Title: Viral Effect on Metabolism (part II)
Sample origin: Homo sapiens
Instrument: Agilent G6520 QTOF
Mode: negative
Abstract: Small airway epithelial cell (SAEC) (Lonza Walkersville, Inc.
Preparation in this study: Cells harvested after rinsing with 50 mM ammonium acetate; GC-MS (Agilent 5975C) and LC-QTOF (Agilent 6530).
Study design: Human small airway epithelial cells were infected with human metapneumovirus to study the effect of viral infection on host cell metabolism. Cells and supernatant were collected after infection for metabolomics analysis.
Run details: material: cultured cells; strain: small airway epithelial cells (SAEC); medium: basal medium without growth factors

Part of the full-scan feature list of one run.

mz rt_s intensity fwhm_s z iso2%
244.137 269 6.5e3 15 1 -
822.285 270 9.7e3 39 1 14
207.069 272 8.2e4 356 1 6
341.109 278 6.4e5 98 1 3
404.103 278 3.2e4 55 1 -
683.224 279 1.4e5 24 1 8
705.206 280 2.9e4 22 1 -
721.180 280 6.9e3 23 1 20
741.183 280 4.3e3 31 1 -
743.171 280 4.0e3 25 1 -
401.128 281 4.9e4 22 1 5
363.090 282 3.7e4 49 1 -
456.171 282 7.2e3 22 1 -
727.187 282 4.5e3 20 1 15
399.071 285 5.0e3 39 - -
239.077 286 8.5e3 30 1 -
423.109 286 5.9e3 20 1 -
385.073 286 4.6e3 27 1 -
401.056 287 3.7e3 12 - -
201.038 287 3.7e3 41 - -
171.139 289 9.2e3 20 1 -
253.122 289 8.8e3 15 - -
114.056 293 3.1e4 35 - -
157.123 301 3.9e4 18 1 -
164.072 301 3.4e4 20 1 -
271.084 301 3.5e3 247 - -
1151.705 304 1.3e4 21 1 41
138.019 305 4.6e3 14 - -
342.117 305 4.6e3 14 - -
285.100 306 1.6e4 404 - -
415.153 306 3.9e3 24 1 -
148.044 308 1.6e4 24 1 -
241.038 308 3.1e3 22 - -
225.068 309 9.3e3 18 - -
203.082 311 8.7e4 20 1 2
129.056 311 1.3e4 25 - -
621.304 312 4.3e3 25 - -
599.319 313 1.8e4 25 1 9
143.107 315 4.6e3 45 - -
172.958 321 1.0e4 225 - -
841.577 321 4.0e3 16 - -
247.048 322 1.3e4 62 1 -
1176.236 322 5.9e3 18 - -
842.588 323 7.0e3 18 1 -
249.030 323 6.6e3 60 1 -
230.988 323 3.5e3 124 - -
836.542 324 4.4e3 17 1 -
840.573 325 7.4e3 18 - -
838.558 325 5.2e3 17 1 -
816.571 326 5.1e3 21 1 17
597.303 327 4.7e3 30 - -
834.525 328 3.4e3 17 1 -
814.557 329 1.4e4 20 1 -
812.543 330 2.2e4 19 1 -
810.526 333 1.2e4 24 1 -
808.509 337 5.2e3 27 - -
788.543 339 8.3e4 22 1 12
786.528 344 6.0e4 24 1 -
784.511 345 8.6e3 25 1 -
746.531 351 4.1e3 25 - -
61.989 354 5.9e3 36 - -
760.512 355 7.7e4 24 1 12
782.493 355 6.5e3 27 1 -
758.496 359 2.8e4 23 1 -
718.500 361 4.1e3 22 - -
732.481 371 2.1e4 24 1 15
180.991 376 3.1e3 273 - -
116.962 377 3.4e3 168 - -
253.073 390 4.1e3 258 - -
248.972 393 1.6e4 318 1 -
325.021 396 3.1e3 83 - -
285.045 413 4.2e3 94 - -
233.045 417 9.8e3 166 - -
180.066 426 1.3e4 42 1 -
249.029 428 7.3e3 116 - -
202.051 428 3.5e3 52 - -
274.054 431 3.7e3 168 - -
247.048 432 1.3e4 90 - -
118.051 452 1.0e4 55 - -
343.093 457 6.4e3 48 - -
183.017 459 7.9e3 51 - -
167.043 465 3.2e4 53 - -
121.030 465 3.2e3 69 - -
330.095 470 3.6e3 28 - -
665.187 471 3.1e3 33 - -
482.168 472 3.1e3 37 - -
329.086 476 2.3e4 40 - -
357.132 476 1.5e4 42 - -
109.041 476 6.3e3 61 - -
313.112 477 9.7e4 40 1 -
128.037 477 2.2e4 60 - -
481.162 478 1.4e4 35 - -
649.214 479 3.6e3 33 - -
358.134 480 3.1e3 42 - -
351.070 481 4.2e3 42 - -
230.987 481 3.7e3 147 - -
497.136 482 8.4e3 34 - -
335.094 484 7.6e3 41 - -
127.051 486 6.5e4 60 - -
286.102 487 4.3e3 91 - -
